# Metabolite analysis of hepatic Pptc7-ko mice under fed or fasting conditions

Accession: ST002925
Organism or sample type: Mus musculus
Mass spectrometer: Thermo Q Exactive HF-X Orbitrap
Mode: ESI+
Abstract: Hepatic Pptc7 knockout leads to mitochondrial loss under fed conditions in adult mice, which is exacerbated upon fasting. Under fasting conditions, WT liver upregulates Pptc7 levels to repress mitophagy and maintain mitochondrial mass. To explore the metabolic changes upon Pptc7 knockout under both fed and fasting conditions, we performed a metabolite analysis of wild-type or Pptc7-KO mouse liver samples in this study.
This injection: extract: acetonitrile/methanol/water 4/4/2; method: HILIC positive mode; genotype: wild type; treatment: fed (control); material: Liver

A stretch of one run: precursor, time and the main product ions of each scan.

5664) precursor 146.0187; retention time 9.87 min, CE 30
mz	Relative
69.095	666
101.002	838
121.114	999
122.969	969
134.826	761
141.093	765

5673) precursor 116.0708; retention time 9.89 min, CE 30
mz	Relative
70.066	999
116.071	273

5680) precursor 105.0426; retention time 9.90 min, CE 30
mz	Relative
58.066	73
59.069	143
60.081	674
61.011	35
61.085	999
70.066	42
88.076	37

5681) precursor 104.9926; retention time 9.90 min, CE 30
mz	Relative
58.066	82
59.063	38
59.069	155
60.081	750
61.011	52
61.079	138
61.085	999
88.076	45

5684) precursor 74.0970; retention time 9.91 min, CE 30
mz	Relative
56.050	73
57.034	34
57.045	11
58.066	60
59.074	62
70.066	5
74.097	999

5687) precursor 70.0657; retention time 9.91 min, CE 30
mz	Relative
55.042	23
68.050	38
70.066	999

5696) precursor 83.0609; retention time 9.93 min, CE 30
mz	Relative
55.055	5
56.050	49
83.061	999

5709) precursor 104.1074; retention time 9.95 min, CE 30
mz	Relative
58.066	36
59.074	9
60.081	252
104.107	999

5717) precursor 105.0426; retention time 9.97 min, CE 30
mz	Relative
58.066	85
59.069	153
60.081	661
61.011	33
61.085	999
70.066	130
88.076	118

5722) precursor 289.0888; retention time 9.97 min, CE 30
mz	Relative
231.084	145
289.089	999

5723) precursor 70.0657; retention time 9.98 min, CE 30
mz	Relative
55.042	37
68.050	52
70.066	999

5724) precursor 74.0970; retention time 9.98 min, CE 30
mz	Relative
56.050	97
57.034	39
57.045	12
58.066	67
59.074	66
70.066	7
74.097	999

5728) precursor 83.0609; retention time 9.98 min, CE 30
mz	Relative
56.050	41
83.061	999

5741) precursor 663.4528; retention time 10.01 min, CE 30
mz	Relative
383.140	67
439.203	402
495.266	999
551.328	149

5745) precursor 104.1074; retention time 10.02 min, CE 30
mz	Relative
58.066	35
60.081	270
104.107	999

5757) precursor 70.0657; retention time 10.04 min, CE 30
mz	Relative
53.039	5
54.034	5
55.042	36
68.050	53
70.066	999

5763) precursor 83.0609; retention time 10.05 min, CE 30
mz	Relative
56.050	35
83.061	999

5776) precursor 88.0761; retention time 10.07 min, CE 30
mz	Relative
58.066	33
68.050	35
70.066	999
88.076	719

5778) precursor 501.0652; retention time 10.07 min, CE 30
mz	Relative
126.022	999
251.036	233

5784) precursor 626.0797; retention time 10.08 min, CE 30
mz	Relative
126.022	786
251.036	999

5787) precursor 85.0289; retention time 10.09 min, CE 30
mz	Relative
57.034	126
85.029	999

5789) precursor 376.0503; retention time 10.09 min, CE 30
mz	Relative
126.022	999

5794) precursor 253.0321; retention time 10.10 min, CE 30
mz	Relative
108.012	33
126.022	999
128.018	894
128.026	120

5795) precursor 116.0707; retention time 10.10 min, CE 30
mz	Relative
70.066	999
116.071	256

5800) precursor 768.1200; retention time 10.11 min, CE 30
mz	Relative
97.058	31
106.086	150
122.026	33
125.975	34
126.022	999
156.004	36
181.930	34
184.073	84
185.960	59
251.036	475
254.750	35
302.844	37
376.051	204
429.253	39
466.427	35
501.066	194

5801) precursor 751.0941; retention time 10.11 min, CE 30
mz	Relative
126.022	387
251.036	999
376.051	45

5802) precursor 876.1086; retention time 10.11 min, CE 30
mz	Relative
126.022	224
251.036	999
376.051	162
501.065	41

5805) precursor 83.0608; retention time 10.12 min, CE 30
mz	Relative
56.050	34
60.186	10
71.584	11
79.635	10
83.061	999

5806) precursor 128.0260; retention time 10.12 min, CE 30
mz	Relative
108.012	41
110.007	999
110.991	37
128.026	265

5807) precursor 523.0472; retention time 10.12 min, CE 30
mz	Relative
148.004	999
273.018	73

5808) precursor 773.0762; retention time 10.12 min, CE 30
mz	Relative
148.004	493
273.018	999
398.033	360

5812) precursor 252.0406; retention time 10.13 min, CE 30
mz	Relative
108.012	33
126.022	999
127.021	150
127.026	561

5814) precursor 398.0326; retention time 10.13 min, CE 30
mz	Relative
148.004	999
291.016	30

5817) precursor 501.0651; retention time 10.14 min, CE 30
mz	Relative
126.022	999
251.036	207

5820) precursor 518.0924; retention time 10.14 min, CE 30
mz	Relative
104.107	49
126.022	999
251.036	840
459.248	57

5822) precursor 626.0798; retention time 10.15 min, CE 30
mz	Relative
126.022	840
251.036	999

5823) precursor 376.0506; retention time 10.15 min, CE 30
mz	Relative
126.022	999

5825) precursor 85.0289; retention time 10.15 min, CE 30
mz	Relative
57.034	126
85.029	999

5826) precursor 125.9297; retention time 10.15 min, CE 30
mz	Relative
108.012	999
108.996	51

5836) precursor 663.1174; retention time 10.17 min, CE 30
mz	Relative
126.022	169
270.064	66
271.067	68
288.074	313
289.078	260
383.141	41
384.143	45
413.998	55
439.203	214
440.206	325
495.266	416
496.269	999
551.327	40
552.331	179
